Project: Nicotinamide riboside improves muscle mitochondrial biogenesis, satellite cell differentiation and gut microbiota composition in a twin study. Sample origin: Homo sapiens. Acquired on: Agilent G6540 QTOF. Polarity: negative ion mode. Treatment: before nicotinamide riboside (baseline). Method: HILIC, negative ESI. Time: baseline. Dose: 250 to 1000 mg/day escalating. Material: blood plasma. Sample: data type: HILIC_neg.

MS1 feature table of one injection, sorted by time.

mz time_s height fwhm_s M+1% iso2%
701.013 81 1.1e3 6 - -
373.001 81 1.1e3 13 - -
408.996 81 1.1e3 9 - -
532.998 81 1.0e3 17 - -
291.007 81 9.8e2 4 - -
737.002 81 9.2e2 9 - -
655.003 81 8.9e2 9 - -
344.990 81 8.2e2 5 - -
312.990 81 8.1e2 12 - -
751.006 81 8.0e2 22 - -
333.000 82 1.1e3 25 - -
350.998 82 1.1e3 9 - -
528.998 82 8.3e2 13 - -
749.004 82 8.0e2 15 - -
669.007 82 7.8e2 10 - -
1103.651 82 7.6e2 4 - -
1025.631 82 7.6e2 4 - -
569.004 83 1.1e3 13 - -
683.005 83 1.0e3 16 - -
404.992 83 8.5e2 12 - -
385.000 83 7.8e2 4 - -
596.357 83 1.1e3 2 - -
509.000 83 8.3e2 6 - -
781.000 83 7.6e2 21 - -
294.990 84 1.1e3 6 - -
567.003 84 1.0e3 10 - -
520.992 84 9.2e2 4 - -
298.997 84 8.7e2 14 - -
901.003 84 8.4e2 23 - -
500.995 84 1.1e3 13 - -
338.994 84 1.0e3 21 - -
699.005 84 9.9e2 18 - -
793.008 84 8.3e2 18 - -
256.986 84 8.2e2 23 - -
488.995 85 1.1e3 37 - -
582.996 85 1.1e3 43 - -
604.999 85 9.8e2 19 - -
483.000 85 9.6e2 9 - -
466.997 85 9.1e2 18 - -
575.003 85 8.6e2 4 - -
254.989 85 7.5e2 4 - -
534.998 86 1.1e3 90 - -
392.985 86 1.0e3 3 - -
632.998 86 9.5e2 33 - -
352.986 86 9.1e2 6 - -
492.992 86 8.8e2 8 - -
526.994 86 8.3e2 7 - -
674.996 86 8.2e2 14 - -
306.997 86 1.1e3 9 - -
544.995 86 1.1e3 9 - -
464.998 86 1.0e3 12 - -
568.997 86 9.7e2 21 - -
382.994 86 9.5e2 6 - -
651.001 86 9.4e2 26 - -
510.996 86 9.1e2 29 - -
386.992 86 8.8e2 7 - -
354.991 86 8.8e2 8 - -
855.008 86 8.2e2 13 - -
736.993 86 8.0e2 5 - -
620.990 86 7.7e2 10 - -
422.995 87 1.2e3 5 - -
332.996 87 1.1e3 13 - -
504.999 87 1.0e3 29 - -
436.995 87 9.7e2 15 - -
180.989 87 9.4e2 4 - -
412.999 87 8.6e2 21 - -
573.002 87 8.5e2 10 - -
380.993 87 8.2e2 21 - -
829.003 87 8.1e2 38 - -
399.001 87 7.8e2 17 - -
691.006 87 7.7e2 14 - -
556.323 87 1.2e3 2 - -
334.995 87 1.1e3 15 - -
555.001 87 1.1e3 29 - -
388.994 87 1.1e3 28 - -
486.999 87 1.0e3 29 - -
296.998 87 1.0e3 18 - -
651.012 87 9.5e2 4 - -
757.003 87 9.3e2 9 - -
480.995 87 9.1e2 14 - -
707.005 87 8.7e2 29 - -
648.997 87 8.3e2 14 - -
732.991 87 7.8e2 11 - -
406.997 88 1.0e3 12 - -
348.994 88 9.3e2 15 - -
291.007 88 9.2e2 3 - -
668.998 88 9.1e2 6 - -
542.999 88 8.7e2 46 - -
634.998 88 8.6e2 7 - -
679.002 88 8.0e2 19 - -
379.001 88 7.9e2 12 - -
821.003 88 7.7e2 24 - -
673.002 88 7.7e2 13 - -
470.996 89 1.0e3 24 - -
530.995 89 9.5e2 5 - -
336.997 89 9.2e2 7 - -
448.998 89 9.2e2 8 - -
496.993 89 9.1e2 9 - -
621.002 89 8.9e2 12 - -
494.995 89 8.7e2 18 - -
447.003 89 8.1e2 7 - -
668.992 89 7.5e2 6 - -
659.005 90 1.1e3 3 - -
402.998 90 1.1e3 15 - -
182.825 90 9.7e2 2 - -
628.999 90 9.1e2 17 - -
489.000 90 8.6e2 5 - -
681.002 90 8.5e2 43 - -
224.763 90 8.5e2 4 - -
584.996 91 1.1e3 10 - -
588.998 91 1.1e3 37 - -
482.992 91 1.1e3 7 - -
222.765 91 1.0e3 4 - -
699.001 91 9.9e2 26 - -
687.000 91 9.4e2 40 - -
731.006 91 9.1e2 28 - -
474.992 91 8.7e2 8 - -
651.000 91 8.6e2 19 - -
360.992 91 8.6e2 33 - -
764.999 91 8.4e2 19 - -
775.006 91 8.0e2 72 - -
375.605 91 8.0e2 3 - -
292.988 91 7.8e2 21 - -
615.003 91 7.7e2 10 - -
517.002 91 1.1e3 7 - -
434.994 91 9.3e2 9 - -
697.000 91 8.4e2 25 - -
533.002 92 1.2e3 5 - -
436.999 92 9.5e2 6 - -
392.997 92 9.1e2 5 - -
689.002 92 9.1e2 23 - -
664.999 92 9.1e2 35 - -
512.997 92 9.0e2 20 - -
709.005 92 8.4e2 20 - -
476.991 92 8.1e2 28 - -
472.997 92 1.1e3 35 - -
342.987 92 1.1e3 6 - -
336.989 92 1.0e3 4 - -
603.000 92 9.1e2 18 - -
647.000 92 8.4e2 25 - -
627.000 92 8.2e2 9 - -
785.008 92 8.2e2 28 - -
344.990 92 8.0e2 9 - -
969.008 92 7.6e2 32 - -
581.004 93 9.8e2 20 - -
869.018 93 8.6e2 4 - -
412.992 93 8.4e2 7 - -
692.996 93 8.4e2 16 - -
585.002 93 8.1e2 5 - -
563.001 94 1.1e3 13 - -
426.995 94 9.9e2 6 - -
877.001 94 8.3e2 3 - -
675.003 94 7.6e2 13 - -
535.001 94 7.6e2 9 - -
414.994 94 8.9e2 22 - -
571.005 94 8.7e2 5 - -
677.005 94 8.6e2 7 - -
531.002 94 8.2e2 4 - -
318.986 95 1.2e3 17 - -
436.995 95 1.0e3 10 - -
348.992 95 9.1e2 10 - -
503.004 95 9.0e2 3 - -
643.003 95 8.1e2 7 - -
737.004 95 8.0e2 10 - -
316.990 95 1.1e3 13 - -
468.997 95 1.1e3 43 - -
579.001 95 8.5e2 15 - -
405.000 95 7.9e2 13 - -
355.001 95 7.8e2 5 - -
89.025 95 7.6e2 7 - -
434.996 96 1.1e3 28 - -
384.993 96 9.8e2 17 - -
735.001 97 1.0e3 32 - -
474.994 97 9.1e2 13 - -
601.001 97 8.9e2 23 - -
639.007 97 8.3e2 6 - -
577.001 97 7.8e2 9 - -
332.999 97 1.1e3 16 - -
297.001 97 9.8e2 8 - -
624.997 97 7.8e2 10 - -
670.993 97 7.6e2 6 - -
597.001 97 7.5e2 4 - -
552.995 98 8.2e2 15 - -
522.995 98 8.2e2 5 - -
350.989 98 1.2e3 7 - -
452.999 98 8.5e2 7 - -
625.009 98 8.2e2 6 - -
619.000 98 7.9e2 12 - -
963.006 98 7.7e2 4 - -
291.008 98 7.6e2 9 - -
547.004 99 1.2e3 11 - -
524.997 99 1.0e3 32 - -
554.991 99 9.0e2 8 - -
304.987 99 8.8e2 6 - -
702.995 99 8.4e2 7 - -
286.989 99 7.6e2 15 - -
637.000 100 1.2e3 51 - -
490.992 100 1.1e3 9 - -
667.002 100 1.0e3 25 - -
463.000 100 1.0e3 24 - -
